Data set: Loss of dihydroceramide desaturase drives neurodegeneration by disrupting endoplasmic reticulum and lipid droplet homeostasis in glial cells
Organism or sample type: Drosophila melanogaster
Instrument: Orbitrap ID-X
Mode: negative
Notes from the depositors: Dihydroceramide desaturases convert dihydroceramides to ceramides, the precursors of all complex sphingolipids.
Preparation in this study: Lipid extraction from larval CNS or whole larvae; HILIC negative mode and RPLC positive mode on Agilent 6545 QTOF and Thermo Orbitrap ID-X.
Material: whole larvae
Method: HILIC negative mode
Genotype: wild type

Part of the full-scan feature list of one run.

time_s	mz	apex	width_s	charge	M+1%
105	71.014	8.0e4	4	-	-
105	213.125	7.7e4	3	1	11
105	176.072	5.7e4	3	-	-
105	554.310	5.0e4	3	1	21
105	123.045	4.8e4	3	-	-
105	189.004	3.6e4	2	-	-
105	111.009	3.0e4	2	-	-
105	99.009	2.3e4	2	-	-
105	528.296	2.3e4	3	-	-
105	251.104	2.0e4	3	-	-
105	205.035	1.3e4	2	-	-
105	125.036	1.3e4	13	-	-
106	186.046	1.9e5	1	1	13
106	355.097	1.1e5	2	1	21
106	179.035	8.2e4	2	-	-
106	556.327	5.6e4	2	-	-
106	284.114	5.0e4	3	-	-
106	138.031	4.3e4	3	-	-
106	582.343	4.0e4	3	-	-
106	172.063	2.4e4	3	-	-
106	231.099	2.3e4	1	-	-
106	226.055	2.2e4	2	-	-
106	165.032	2.1e4	1	-	-
106	454.286	2.1e4	2	-	-
106	144.030	2.0e4	2	-	-
106	107.050	1.7e4	2	-	-
106	425.112	1.3e4	6	-	-
106	221.093	1.0e5	4	-	-
106	153.056	7.1e4	2	-	-
106	400.220	6.6e4	2	-	-
106	263.041	4.4e4	2	-	-
106	403.125	3.5e4	2	-	-
106	208.062	2.5e4	3	-	-
106	292.100	2.1e4	3	-	-
107	267.147	4.1e4	3	-	-
107	131.071	4.0e4	2	-	-
107	258.146	3.1e4	4	-	-
107	221.012	1.0e5	4	-	-
107	173.488	5.2e4	4	-	-
107	244.130	5.0e4	4	-	-
107	222.077	2.7e4	4	-	-
107	281.099	2.1e4	3	-	-
107	256.037	1.5e4	3	-	-
107	316.121	6.6e4	4	1	14
107	115.021	2.4e4	4	-	-
107	219.101	1.7e4	3	-	-
108	437.215	1.3e5	3	1	17
108	134.047	5.2e4	5	-	-
108	146.082	4.9e4	4	-	-
108	181.000	1.3e4	4	-	-
108	339.157	1.2e4	4	-	-
108	268.094	1.1e4	4	-	-
108	252.088	4.3e4	3	-	-
108	343.130	2.5e4	3	-	-
108	154.051	2.3e4	5	-	-
108	300.135	1.6e4	4	-	-
109	234.063	2.0e5	4	1	10
109	181.051	9.4e4	3	-	-
109	250.039	7.6e4	4	-	-
109	203.104	1.7e4	3	-	-
109	140.986	1.6e4	4	-	-
109	197.032	1.5e4	3	-	-
109	315.124	1.5e4	4	-	-
109	329.087	1.5e4	4	-	-
109	318.028	1.3e4	4	-	-
109	167.035	1.2e4	2	-	-
109	130.051	7.0e4	4	-	-
109	148.040	3.1e4	5	-	-
109	281.114	1.5e4	4	-	-
110	243.081	1.1e5	4	1	9
110	96.977	1.8e4	3	-	-
110	390.081	1.7e4	3	-	-
110	119.035	1.7e4	8	-	-
110	277.119	1.4e4	5	-	-
111	191.020	4.0e4	5	-	-
111	165.019	2.4e4	4	1	9
112	129.019	4.5e4	10	-	-
112	114.020	3.1e4	4	-	-
112	116.035	2.8e4	7	-	-
112	91.022	1.1e5	13	-	-
112	357.089	6.2e4	5	-	-
112	171.066	4.1e4	6	-	-
112	97.041	2.7e4	4	-	-
112	394.062	2.6e4	6	-	-
112	127.076	1.8e4	6	-	-
112	217.083	1.6e4	4	-	-
113	76.970	9.6e4	7	-	-
113	143.108	7.8e4	6	-	-
113	103.040	7.0e4	9	-	-
113	124.991	2.9e4	15	-	-
114	112.052	5.4e4	5	-	-
115	136.943	4.1e4	49	-	-
116	103.040	6.7e4	4	-	-
116	114.056	2.7e4	8	-	-
116	147.066	2.2e4	14	-	-
117	97.041	3.1e4	5	-	-
117	129.039	5.7e4	3	1	12
117	748.344	2.9e4	5	-	-
118	116.929	1.0e5	3	-	-
118	87.009	5.6e4	3	-	-
118	204.030	8.9e4	12	1	8
118	95.980	5.0e4	8	-	-
118	160.040	4.0e4	13	1	12
118	194.046	3.1e4	18	1	10
118	98.025	2.3e4	4	-	-
118	747.675	2.0e4	7	3	134
118	237.092	1.6e4	9	-	-
119	166.054	7.6e4	13	-	-
119	143.108	7.4e4	7	-	-
119	225.186	4.2e4	68	-	-
119	78.959	3.6e4	5	-	-
119	114.056	3.0e4	5	-	-
119	103.040	5.8e4	13	-	-
120	96.970	3.1e4	17	-	-
120	178.073	2.0e4	4	1	8
121	87.009	6.3e4	4	-	-
121	146.046	3.3e4	46	-	-
121	151.040	1.1e5	14	1	9
122	93.009	1.8e5	3	-	-
122	78.959	4.7e4	4	-	-
122	178.087	1.8e4	9	1	13
122	99.926	1.8e4	14	-	-
123	231.007	1.2e5	14	-	-
123	129.039	4.9e4	4	-	-
123	192.067	9.6e4	7	1	10
123	210.077	3.4e4	7	1	12
123	141.021	1.9e4	2	-	-
124	114.056	2.7e4	3	1	7
124	78.959	4.1e4	5	-	-
124	224.057	2.2e4	29	1	16
124	157.052	1.7e4	7	-	-
125	95.980	5.7e4	12	-	-
125	98.025	2.5e4	8	-	-
125	137.940	7.7e4	16	-	-
126	141.021	2.2e4	5	1	10
126	93.001	2.1e4	5	1	8
126	181.037	1.8e4	41	-	-
126	88.004	1.3e4	45	-	-
126	194.906	6.6e4	24	-	-
128	93.035	1.1e5	14	-	-
128	137.940	7.6e4	3	-	-
128	109.942	2.4e4	18	-	-
128	125.036	1.9e4	12	-	-
130	116.928	1.6e5	18	-	-
130	90.028	5.8e4	2	-	-
130	141.021	1.9e4	3	-	-
130	117.929	1.8e4	18	-	-
130	89.026	3.1e4	8	-	-
132	95.980	5.3e4	3	-	-
132	97.041	3.1e4	5	-	-
132	98.025	2.5e4	3	-	-
132	141.021	2.2e4	7	-	-
132	157.052	2.0e4	8	1	13
133	137.940	8.8e4	5	-	-
133	349.140	7.3e4	8	1	16
133	185.022	5.6e4	14	1	4
133	172.958	1.6e4	34	-	-
133	114.056	3.2e4	10	-	-
134	112.052	6.0e4	14	-	-
134	130.087	3.8e4	28	-	-
134	93.009	1.8e5	3	-	-
135	173.093	1.2e4	12	-	-
136	74.025	2.4e4	27	-	-
136	93.001	2.0e4	3	-	-
136	194.068	1.7e4	11	-	-
137	112.052	5.8e4	2	-	-
137	109.942	2.6e4	9	-	-
138	96.977	3.8e4	31	-	-
139	137.940	1.0e5	4	-	-
139	137.024	9.4e4	7	-	-
139	154.947	1.6e4	38	-	-
139	134.047	6.8e4	3	-	-
140	102.056	1.3e4	59	-	-
140	178.051	9.9e4	11	-	-
140	114.056	3.2e4	3	1	7
140	139.026	1.4e4	10	-	-
141	140.010	1.0e5	8	1	5
141	98.025	2.6e4	11	-	-
141	93.001	2.3e4	6	-	-
141	172.036	1.4e4	10	-	-
141	90.028	3.8e4	6	-	-
142	143.108	8.5e4	5	-	-
142	97.041	3.2e4	11	-	-
142	139.938	1.5e4	44	-	-
142	112.052	6.9e4	9	-	-
142	97.004	1.2e4	9	-	-
143	91.022	1.3e5	36	-	-
143	137.940	1.2e5	5	-	-
143	80.917	1.0e5	26	-	-
143	166.054	8.7e4	37	-	-
143	78.919	7.3e4	6	-	-
143	99.020	7.1e4	50	-	-
143	95.980	5.9e4	17	-	-
143	129.019	5.7e4	30	-	-
143	87.009	5.3e4	2	-	-
143	130.087	4.1e4	13	-	-
143	109.942	3.6e4	26	-	-
143	114.056	3.3e4	10	-	-
143	257.078	2.3e4	14	-	-
143	141.021	2.2e4	8	-	-
